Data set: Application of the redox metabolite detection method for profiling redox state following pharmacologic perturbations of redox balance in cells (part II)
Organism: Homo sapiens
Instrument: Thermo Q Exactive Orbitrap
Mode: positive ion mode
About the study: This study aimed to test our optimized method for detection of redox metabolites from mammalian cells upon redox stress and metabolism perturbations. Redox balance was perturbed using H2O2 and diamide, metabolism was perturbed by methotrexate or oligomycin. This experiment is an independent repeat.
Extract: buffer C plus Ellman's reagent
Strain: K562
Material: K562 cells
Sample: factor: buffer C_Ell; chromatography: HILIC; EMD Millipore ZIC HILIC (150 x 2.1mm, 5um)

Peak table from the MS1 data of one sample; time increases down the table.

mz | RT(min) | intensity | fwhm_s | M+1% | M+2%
338.341 | 9.51 | 4.0e5 | 21 | - | -
251.000 | 9.51 | 2.5e5 | 39 | - | -
234.077 | 9.51 | 2.5e5 | 11 | - | -
568.053 | 9.51 | 2.2e5 | 9 | - | -
279.101 | 9.51 | 2.0e5 | 21 | - | -
761.585 | 9.51 | 1.7e5 | 11 | - | -
158.081 | 9.51 | 1.6e5 | 11 | - | -
356.279 | 9.51 | 1.6e5 | 17 | - | -
169.986 | 9.51 | 1.4e5 | 9 | - | -
100.112 | 9.51 | 1.3e5 | 9 | - | -
367.005 | 9.51 | 1.1e5 | 11 | - | -
252.107 | 9.54 | 6.3e5 | 9 | - | -
384.114 | 9.54 | 5.1e5 | 6 | - | -
277.199 | 9.54 | 4.3e5 | 41 | - | -
102.128 | 9.54 | 1.8e5 | 19 | - | -
330.008 | 9.54 | 1.6e5 | 13 | - | -
363.187 | 9.58 | 5.8e5 | 9 | - | -
582.210 | 9.61 | 9.8e5 | 15 | - | -
71.073 | 9.65 | 6.6e5 | 6 | - | -
184.416 | 9.65 | 6.1e5 | 15 | - | -
183.734 | 9.69 | 9.6e5 | 13 | - | -
166.062 | 9.69 | 8.6e5 | 11 | - | -
149.057 | 9.69 | 6.7e5 | 13 | - | -
91.784 | 9.69 | 4.6e5 | 15 | - | -
91.771 | 9.69 | 2.6e5 | 9 | - | -
367.170 | 9.72 | 6.9e5 | 11 | - | -
80.973 | 9.72 | 4.3e5 | 11 | - | -
572.186 | 9.76 | 8.8e5 | 13 | - | -
148.067 | 9.76 | 8.4e5 | 15 | - | -
154.074 | 9.76 | 3.4e5 | 9 | - | -
184.046 | 9.83 | 6.8e5 | 9 | - | -
871.199 | 9.83 | 6.6e5 | 11 | - | -
184.103 | 9.83 | 6.4e5 | 11 | - | -
355.068 | 9.83 | 2.4e5 | 13 | - | -
135.101 | 9.86 | 4.0e5 | 19 | - | -
76.459 | 9.86 | 3.9e5 | 13 | - | -
76.458 | 9.86 | 2.6e5 | 13 | - | -
116.034 | 9.90 | 9.3e5 | 13 | - | -
274.068 | 9.90 | 6.0e5 | 11 | - | -
74.024 | 9.90 | 4.8e5 | 11 | - | -
144.065 | 9.90 | 4.6e5 | 11 | - | -
837.145 | 9.90 | 3.1e5 | 9 | - | -
716.155 | 9.90 | 2.4e5 | 15 | - | -
126.266 | 9.90 | 2.2e5 | 13 | - | -
132.065 | 9.90 | 2.2e5 | 13 | - | -
158.165 | 9.90 | 1.9e5 | 11 | - | -
505.038 | 9.94 | 6.7e5 | 9 | - | -
376.026 | 9.94 | 6.7e5 | 13 | - | -
110.071 | 9.94 | 6.3e5 | 17 | - | -
611.101 | 9.94 | 2.6e5 | 11 | - | -
264.047 | 9.94 | 2.1e5 | 26 | - | -
271.103 | 9.94 | 1.5e5 | 9 | - | -
157.080 | 9.97 | 5.6e5 | 15 | - | -
165.088 | 9.97 | 4.0e5 | 17 | - | -
932.095 | 9.97 | 3.3e5 | 9 | - | -
272.999 | 9.97 | 3.0e5 | 11 | - | -
102.128 | 9.97 | 1.6e5 | 108 | - | -
82.014 | 9.97 | 9.7e4 | 24 | - | -
448.047 | 10.01 | 8.3e5 | 15 | - | -
84.044 | 10.01 | 6.9e5 | 6 | - | -
309.128 | 10.01 | 4.1e5 | 9 | - | -
170.092 | 10.01 | 3.6e5 | 45 | - | -
170.058 | 10.01 | 3.2e5 | 32 | - | -
321.054 | 10.01 | 1.5e5 | 11 | - | -
339.069 | 10.04 | 9.6e5 | 11 | - | -
927.139 | 10.04 | 6.3e5 | 9 | - | -
184.044 | 10.04 | 3.1e5 | 13 | - | -
417.090 | 10.04 | 3.0e5 | 6 | - | -
184.093 | 10.04 | 2.1e5 | 13 | - | -
664.115 | 10.04 | 1.8e5 | 17 | - | -
184.104 | 10.04 | 1.7e5 | 9 | - | -
639.071 | 10.08 | 6.2e5 | 11 | - | -
550.106 | 10.08 | 4.0e5 | 11 | - | -
310.113 | 10.08 | 4.0e5 | 13 | - | -
251.000 | 10.08 | 2.4e5 | 539 | - | -
544.122 | 10.08 | 2.2e5 | 11 | - | -
275.052 | 10.08 | 2.0e5 | 11 | - | -
141.018 | 10.08 | 2.0e5 | 17 | - | -
119.085 | 10.08 | 1.5e5 | 421 | - | -
292.102 | 10.08 | 1.2e5 | 17 | - | -
80.973 | 10.08 | 1.1e5 | 11 | - | -
431.072 | 10.08 | 1.1e5 | 9 | - | -
138.103 | 10.08 | 1.1e5 | 169 | - | -
250.092 | 10.08 | 9.9e4 | 9 | - | -
845.148 | 10.11 | 9.6e5 | 9 | - | -
606.144 | 10.11 | 7.4e5 | 9 | - | -
194.032 | 10.11 | 7.3e5 | 13 | - | -
343.112 | 10.11 | 6.8e5 | 11 | - | -
656.096 | 10.11 | 6.5e5 | 11 | - | -
300.084 | 10.11 | 6.2e5 | 11 | - | -
195.017 | 10.11 | 5.7e5 | 11 | - | -
315.058 | 10.11 | 4.0e5 | 15 | - | -
377.098 | 10.11 | 3.5e5 | 11 | - | -
428.178 | 10.11 | 2.7e5 | 15 | - | -
325.042 | 10.11 | 2.3e5 | 15 | - | -
123.979 | 10.11 | 2.1e5 | 11 | - | -
122.995 | 10.11 | 2.1e5 | 9 | - | -
202.107 | 10.11 | 2.0e5 | 13 | - | -
367.077 | 10.11 | 1.9e5 | 11 | - | -
850.106 | 10.11 | 1.9e5 | 9 | - | -
239.148 | 10.11 | 1.6e5 | 11 | - | -
291.016 | 10.11 | 1.2e5 | 11 | - | -
139.058 | 10.11 | 8.5e4 | 13 | - | -
423.130 | 10.15 | 9.0e5 | 13 | 12 | -
234.025 | 10.15 | 8.4e5 | 19 | - | -
422.036 | 10.15 | 5.9e5 | 15 | - | -
760.583 | 10.15 | 5.7e5 | 17 | - | -
325.101 | 10.15 | 5.5e5 | 11 | - | -
290.020 | 10.15 | 4.8e5 | 13 | - | -
90.055 | 10.15 | 4.6e5 | 15 | - | -
296.064 | 10.15 | 3.9e5 | 13 | - | -
867.130 | 10.15 | 3.5e5 | 11 | - | -
405.067 | 10.15 | 3.3e5 | 11 | - | -
757.087 | 10.15 | 3.2e5 | 13 | - | -
257.042 | 10.15 | 3.1e5 | 15 | - | -
184.142 | 10.15 | 2.7e5 | 11 | - | -
625.114 | 10.15 | 2.6e5 | 13 | - | -
192.032 | 10.15 | 2.6e5 | 13 | - | -
126.055 | 10.15 | 2.0e5 | 19 | - | -
115.069 | 10.15 | 1.7e5 | 11 | - | -
328.011 | 10.15 | 1.6e5 | 541 | - | -
275.039 | 10.15 | 1.6e5 | 11 | - | -
199.169 | 10.15 | 1.5e5 | 241 | - | -
483.045 | 10.15 | 1.5e5 | 11 | - | -
208.169 | 10.15 | 1.4e5 | 519 | - | -
455.076 | 10.15 | 1.3e5 | 11 | - | -
159.117 | 10.15 | 1.2e5 | 246 | - | -
483.150 | 10.15 | 1.2e5 | 11 | - | -
115.095 | 10.15 | 9.1e4 | 24 | - | -
405.009 | 10.19 | 8.0e5 | 15 | - | -
615.153 | 10.19 | 6.6e5 | 13 | 22 | -
616.044 | 10.19 | 6.2e5 | 11 | - | -
324.058 | 10.19 | 5.8e5 | 13 | - | -
144.065 | 10.19 | 5.4e5 | 13 | - | -
205.082 | 10.19 | 4.9e5 | 11 | - | -
166.071 | 10.19 | 4.8e5 | 19 | - | -
415.122 | 10.19 | 3.2e5 | 11 | - | -
456.148 | 10.19 | 2.5e5 | 11 | - | -
468.077 | 10.19 | 2.0e5 | 9 | - | -
263.054 | 10.19 | 1.8e5 | 24 | - | -
572.067 | 10.19 | 1.6e5 | 9 | - | -
105.104 | 10.19 | 1.6e5 | 15 | - | -
183.734 | 10.19 | 1.3e5 | 13 | - | -
175.082 | 10.19 | 1.2e5 | 11 | - | -
139.050 | 10.19 | 9.8e4 | 45 | - | -
239.031 | 10.22 | 5.3e5 | 13 | - | -
841.104 | 10.22 | 3.6e5 | 13 | - | -
168.065 | 10.22 | 3.2e5 | 17 | - | -
184.088 | 10.22 | 2.6e5 | 13 | - | -
113.107 | 10.22 | 2.0e5 | 97 | - | -
791.154 | 10.22 | 1.8e5 | 13 | - | -
274.091 | 10.22 | 1.6e5 | 11 | - | -
112.050 | 10.22 | 1.5e5 | 17 | - | -
90.091 | 10.22 | 1.4e5 | 26 | - | -
184.180 | 10.22 | 1.2e5 | 39 | - | -
630.070 | 10.26 | 9.3e5 | 15 | 15 | -
260.053 | 10.26 | 4.9e5 | 11 | - | -
360.150 | 10.26 | 3.8e5 | 30 | - | -
171.005 | 10.26 | 2.3e5 | 11 | - | -
404.022 | 10.26 | 1.5e5 | 11 | - | -
239.148 | 10.26 | 1.2e5 | 233 | - | -
241.154 | 10.26 | 1.2e5 | 156 | - | -
127.039 | 10.26 | 7.7e4 | 9 | - | -
144.982 | 10.29 | 3.3e5 | 167 | - | -
262.038 | 10.29 | 1.7e5 | 15 | - | -
252.997 | 10.29 | 1.7e5 | 56 | - | -
141.018 | 10.29 | 9.5e4 | 41 | - | -
172.152 | 10.29 | 9.1e4 | 45 | - | -
388.181 | 10.29 | 7.2e4 | 13 | - | -
282.034 | 10.29 | 7.0e4 | 9 | - | -
129.018 | 10.29 | 5.6e4 | 9 | - | -
144.048 | 10.33 | 1.0e6 | 15 | - | -
868.137 | 10.33 | 3.1e5 | 15 | 28 | -
652.052 | 10.33 | 2.7e5 | 13 | - | -
191.066 | 10.33 | 2.3e5 | 20 | - | -
309.129 | 10.33 | 2.2e5 | 13 | - | -
376.053 | 10.33 | 8.1e4 | 9 | - | -
277.150 | 10.33 | 7.8e4 | 11 | - | -
174.992 | 10.33 | 7.8e4 | 26 | - | -
340.027 | 10.33 | 7.3e4 | 13 | - | -
464.373 | 10.33 | 7.0e4 | 33 | - | -
238.180 | 10.33 | 7.0e4 | 9 | - | -
128.071 | 10.33 | 5.5e4 | 26 | - | -
100.039 | 10.33 | 5.1e4 | 9 | - | -
255.064 | 10.37 | 3.9e5 | 13 | - | -
365.105 | 10.37 | 2.8e5 | 15 | - | -
226.180 | 10.37 | 2.0e5 | 231 | - | -
513.976 | 10.37 | 1.3e5 | 15 | - | -
258.662 | 10.37 | 1.3e5 | 13 | - | -
234.185 | 10.37 | 1.2e5 | 506 | - | -
349.135 | 10.37 | 1.2e5 | 11 | - | -
237.996 | 10.37 | 1.0e5 | 24 | - | -
250.092 | 10.37 | 8.9e4 | 61 | - | -
203.184 | 10.37 | 8.7e4 | 26 | - | -
318.129 | 10.37 | 8.0e4 | 9 | - | -
528.054 | 10.37 | 7.3e4 | 13 | - | -
222.029 | 10.37 | 7.3e4 | 9 | - | -
355.068 | 10.37 | 6.9e4 | 15 | - | -
177.113 | 10.37 | 6.7e4 | 26 | - | -
257.153 | 10.37 | 6.2e4 | 11 | - | -
169.133 | 10.37 | 6.2e4 | 22 | - | -
265.179 | 10.37 | 6.2e4 | 17 | - | -
235.092 | 10.40 | 3.1e5 | 22 | - | -
231.026 | 10.40 | 2.6e5 | 13 | - | -
492.008 | 10.40 | 2.5e5 | 24 | - | -
195.123 | 10.40 | 2.4e5 | 383 | - | -
158.165 | 10.40 | 2.1e5 | 26 | - | -
137.046 | 10.40 | 1.9e5 | 11 | - | -
255.008 | 10.40 | 1.7e5 | 13 | - | -
294.054 | 10.40 | 1.5e5 | 117 | - | -
347.167 | 10.40 | 1.3e5 | 9 | - | -
261.155 | 10.40 | 1.3e5 | 15 | - | -
204.134 | 10.40 | 1.2e5 | 11 | - | -
436.074 | 10.40 | 1.2e5 | 13 | - | -
157.074 | 10.40 | 1.2e5 | 15 | - | -
730.237 | 10.40 | 1.1e5 | 13 | - | -
464.044 | 10.40 | 1.1e5 | 13 | - | -
250.051 | 10.40 | 9.5e4 | 9 | - | -
82.014 | 10.40 | 8.8e4 | 13 | - | -
129.066 | 10.40 | 8.3e4 | 33 | - | -
278.986 | 10.40 | 8.2e4 | 9 | - | -
251.185 | 10.40 | 8.0e4 | 231 | - | -
297.084 | 10.40 | 8.0e4 | 13 | - | -
442.185 | 10.40 | 7.3e4 | 9 | - | -
156.987 | 10.40 | 6.9e4 | 11 | - | -
262.151 | 10.40 | 6.6e4 | 11 | - | -
367.164 | 10.40 | 6.3e4 | 9 | - | -
358.233 | 10.40 | 6.3e4 | 22 | - | -
444.331 | 10.40 | 4.9e4 | 17 | - | -
383.217 | 10.40 | 4.8e4 | 24 | - | -
349.054 | 10.44 | 5.6e5 | 15 | - | -
165.088 | 10.44 | 5.1e5 | 17 | - | -
232.140 | 10.44 | 5.1e5 | 13 | - | -
110.071 | 10.44 | 4.9e5 | 20 | - | -
263.013 | 10.44 | 4.6e5 | 13 | - | -
146.165 | 10.44 | 3.8e5 | 13 | - | -
400.148 | 10.44 | 2.1e5 | 15 | - | -
158.154 | 10.44 | 1.7e5 | 521 | - | -
450.018 | 10.44 | 1.3e5 | 30 | - | -
244.190 | 10.44 | 1.3e5 | 235 | - | -
371.035 | 10.44 | 1.1e5 | 13 | - | -
175.119 | 10.44 | 1.1e5 | 15 | - | -
174.998 | 10.44 | 1.0e5 | 11 | - | -
372.065 | 10.44 | 1.0e5 | 33 | - | -
265.100 | 10.44 | 9.9e4 | 13 | - | -
318.201 | 10.44 | 8.8e4 | 9 | - | -
265.126 | 10.44 | 8.5e4 | 11 | - | -
233.042 | 10.44 | 8.4e4 | 11 | - | -
448.363 | 10.44 | 8.2e4 | 28 | - | -
374.062 | 10.44 | 8.1e4 | 28 | - | -
131.162 | 10.44 | 6.5e4 | 20 | - | -
476.199 | 10.44 | 5.5e4 | 11 | - | -
234.077 | 10.48 | 3.6e5 | 15 | - | -
187.071 | 10.48 | 2.6e5 | 13 | - | -
268.102 | 10.48 | 2.2e5 | 13 | - | -
123.040 | 10.48 | 2.0e5 | 47 | - | -
293.084 | 10.48 | 1.9e5 | 9 | - | -
318.176 | 10.48 | 1.5e5 | 9 | - | -
274.990 | 10.48 | 1.4e5 | 13 | - | -
290.084 | 10.48 | 1.1e5 | 9 | - | -
267.118 | 10.48 | 1.1e5 | 20 | - | -
261.119 | 10.48 | 9.5e4 | 11 | - | -
431.384 | 10.48 | 9.4e4 | 28 | - | -
283.122 | 10.48 | 9.1e4 | 28 | - | -
164.008 | 10.48 | 8.5e4 | 13 | - | -
250.188 | 10.48 | 5.6e4 | 11 | - | -
253.008 | 10.51 | 4.8e5 | 20 | - | -
276.155 | 10.51 | 2.2e5 | 13 | - | -
142.026 | 10.51 | 2.1e5 | 15 | - | -
241.048 | 10.51 | 1.7e5 | 13 | - | -
233.026 | 10.51 | 1.3e5 | 20 | - | -
287.052 | 10.51 | 1.2e5 | 13 | - | -
285.200 | 10.51 | 8.0e4 | 22 | - | -
248.053 | 10.51 | 7.4e4 | 13 | - | -
140.082 | 10.51 | 5.7e4 | 26 | - | -
304.032 | 10.55 | 9.6e4 | 11 | - | -
353.983 | 10.55 | 7.0e4 | 9 | - | -
532.384 | 10.55 | 5.5e4 | 20 | - | -
221.077 | 10.58 | 5.0e5 | 19 | - | -
338.076 | 10.58 | 4.2e5 | 13 | - | -
262.906 | 10.58 | 2.1e5 | 13 | - | -
276.084 | 10.58 | 2.0e5 | 11 | - | -
261.108 | 10.58 | 2.0e5 | 15 | - | -
97.028 | 10.58 | 1.8e5 | 17 | - | -
213.016 | 10.58 | 1.5e5 | 15 | - | -
203.006 | 10.58 | 1.2e5 | 15 | - | -
218.984 | 10.58 | 1.2e5 | 43 | - | -
391.284 | 10.58 | 9.7e4 | 183 | - | -
504.963 | 10.58 | 9.7e4 | 13 | - | -
314.074 | 10.58 | 7.4e4 | 11 | - | -
360.883 | 10.58 | 6.3e4 | 11 | - | -
220.133 | 10.58 | 5.9e4 | 22 | - | -
305.097 | 10.58 | 5.7e4 | 9 | - | -
193.133 | 10.58 | 5.4e4 | 13 | - | -
149.117 | 10.58 | 4.8e4 | 9 | - | -
430.861 | 10.62 | 5.3e5 | 13 | - | -
138.055 | 10.62 | 5.1e5 | 15 | - | -
414.884 | 10.62 | 3.7e5 | 13 | - | -
230.042 | 10.62 | 2.9e5 | 26 | - | -
436.866 | 10.62 | 2.1e5 | 11 | - | -
209.059 | 10.62 | 2.1e5 | 15 | - | -
452.843 | 10.62 | 1.6e5 | 11 | - | -
243.097 | 10.62 | 1.5e5 | 17 | - | -
256.927 | 10.62 | 1.5e5 | 15 | - | -
168.065 | 10.62 | 1.4e5 | 17 | - | -
145.049 | 10.62 | 1.3e5 | 24 | - | -
151.096 | 10.62 | 1.0e5 | 45 | - | -
252.024 | 10.62 | 7.7e4 | 15 | - | -
373.911 | 10.62 | 7.2e4 | 11 | - | -
248.077 | 10.62 | 6.8e4 | 11 | - | -
278.909 | 10.62 | 5.2e4 | 9 | - | -
416.860 | 10.66 | 9.8e5 | 11 | - | -
438.842 | 10.66 | 8.0e5 | 11 | - | -
142.948 | 10.66 | 5.6e5 | 15 | - | -
460.824 | 10.66 | 3.6e5 | 13 | - | -
482.996 | 10.66 | 3.3e5 | 15 | - | -
500.023 | 10.66 | 3.1e5 | 15 | - | -
336.894 | 10.66 | 3.1e5 | 13 | - | -
176.961 | 10.66 | 3.1e5 | 15 | - | -
218.124 | 10.66 | 2.7e5 | 13 | - | -
212.032 | 10.66 | 2.6e5 | 15 | - | -
288.084 | 10.66 | 2.1e5 | 9 | - | -
240.925 | 10.66 | 1.8e5 | 15 | - | -
358.876 | 10.66 | 1.4e5 | 11 | - | -
528.838 | 10.66 | 1.4e5 | 11 | - | -
332.884 | 10.66 | 1.2e5 | 11 | - | -
433.886 | 10.66 | 1.1e5 | 9 | - | -
305.000 | 10.66 | 1.0e5 | 13 | - | -
700.919 | 10.66 | 9.3e4 | 9 | - | -
338.901 | 10.66 | 8.3e4 | 9 | - | -
120.966 | 10.66 | 7.6e4 | 13 | - | -
163.075 | 10.66 | 7.4e4 | 35 | - | -
237.108 | 10.66 | 6.1e4 | 13 | - | -
502.918 | 10.66 | 5.0e4 | 9 | - | -
245.056 | 10.69 | 9.3e5 | 11 | - | -
357.055 | 10.69 | 4.4e5 | 13 | - | -
196.961 | 10.69 | 1.6e5 | 11 | - | -
638.927 | 10.69 | 1.6e5 | 9 | - | -
376.970 | 10.69 | 1.2e5 | 9 | - | -
207.005 | 10.69 | 1.1e5 | 13 | - | -
658.740 | 10.69 | 1.1e5 | 9 | - | -
125.090 | 10.69 | 9.5e4 | 198 | - | -
550.821 | 10.69 | 9.2e4 | 9 | - | -
402.977 | 10.69 | 9.1e4 | 13 | - | -
293.097 | 10.69 | 8.5e4 | 28 | - | -
155.107 | 10.69 | 7.4e4 | 24 | - | -
380.131 | 10.69 | 7.2e4 | 9 | - | -
200.032 | 10.69 | 6.3e4 | 9 | - | -
109.028 | 10.73 | 4.2e5 | 15 | - | -
475.095 | 10.73 | 3.5e5 | 17 | 23 | -
306.094 | 10.73 | 3.0e5 | 26 | - | -
134.027 | 10.73 | 2.2e5 | 13 | - | -
271.041 | 10.73 | 1.7e5 | 13 | - | -
192.987 | 10.73 | 1.5e5 | 9 | - | -
278.994 | 10.73 | 1.3e5 | 13 | - | -
184.140 | 10.73 | 1.2e5 | 26 | - | -
224.072 | 10.73 | 1.1e5 | 9 | - | -
88.021 | 10.73 | 1.0e5 | 11 | - | -
205.086 | 10.73 | 8.9e4 | 28 | - | -
120.056 | 10.73 | 8.7e4 | 109 | - | -
278.063 | 10.73 | 8.3e4 | 19 | - | -
160.043 | 10.73 | 8.0e4 | 11 | - | -
332.330 | 10.73 | 7.5e4 | 50 | - | -
184.087 | 10.73 | 7.3e4 | 9 | - | -
187.080 | 10.73 | 6.8e4 | 13 | - | -
250.055 | 10.73 | 6.3e4 | 13 | - | -
217.082 | 10.73 | 5.7e4 | 13 | - | -
184.049 | 10.76 | 9.5e5 | 13 | - | -
98.984 | 10.76 | 9.3e5 | 15 | - | -
184.082 | 10.76 | 4.9e5 | 28 | - | -
262.103 | 10.76 | 4.9e5 | 37 | - | -
190.107 | 10.76 | 4.3e5 | 202 | - | -
171.005 | 10.76 | 4.2e5 | 11 | - | -
240.026 | 10.76 | 4.0e5 | 9 | - | -
132.065 | 10.76 | 2.8e5 | 61 | - | -
210.061 | 10.76 | 1.9e5 | 24 | - | -
174.040 | 10.76 | 1.7e5 | 22 | - | -
667.122 | 10.76 | 1.6e5 | 15 | - | -
233.113 | 10.76 | 1.6e5 | 11 | - | -
339.344 | 10.76 | 1.6e5 | 156 | - | -
260.052 | 10.76 | 1.3e5 | 13 | - | -
260.196 | 10.76 | 1.2e5 | 13 | - | -
244.092 | 10.76 | 1.0e5 | 13 | - | -
190.034 | 10.76 | 1.0e5 | 15 | - | -
231.061 | 10.76 | 1.0e5 | 11 | - | -
414.970 | 10.76 | 9.1e4 | 9 | - | -
156.042 | 10.76 | 9.0e4 | 11 | - | -
190.071 | 10.76 | 8.7e4 | 22 | - | -
74.060 | 10.76 | 7.2e4 | 37 | - | -
208.045 | 10.76 | 7.0e4 | 9 | - | -
298.992 | 10.76 | 5.8e4 | 13 | - | -
244.079 | 10.80 | 1.0e6 | 11 | - | -
181.071 | 10.80 | 7.3e5 | 11 | - | -
261.036 | 10.80 | 6.2e5 | 11 | - | -
120.065 | 10.80 | 3.9e5 | 17 | - | -
730.069 | 10.80 | 3.2e5 | 9 | - | -
247.047 | 10.80 | 2.9e5 | 15 | - | -
389.131 | 10.80 | 2.8e5 | 11 | - | -
133.061 | 10.80 | 2.6e5 | 15 | - | -
192.050 | 10.80 | 2.6e5 | 28 | - | -
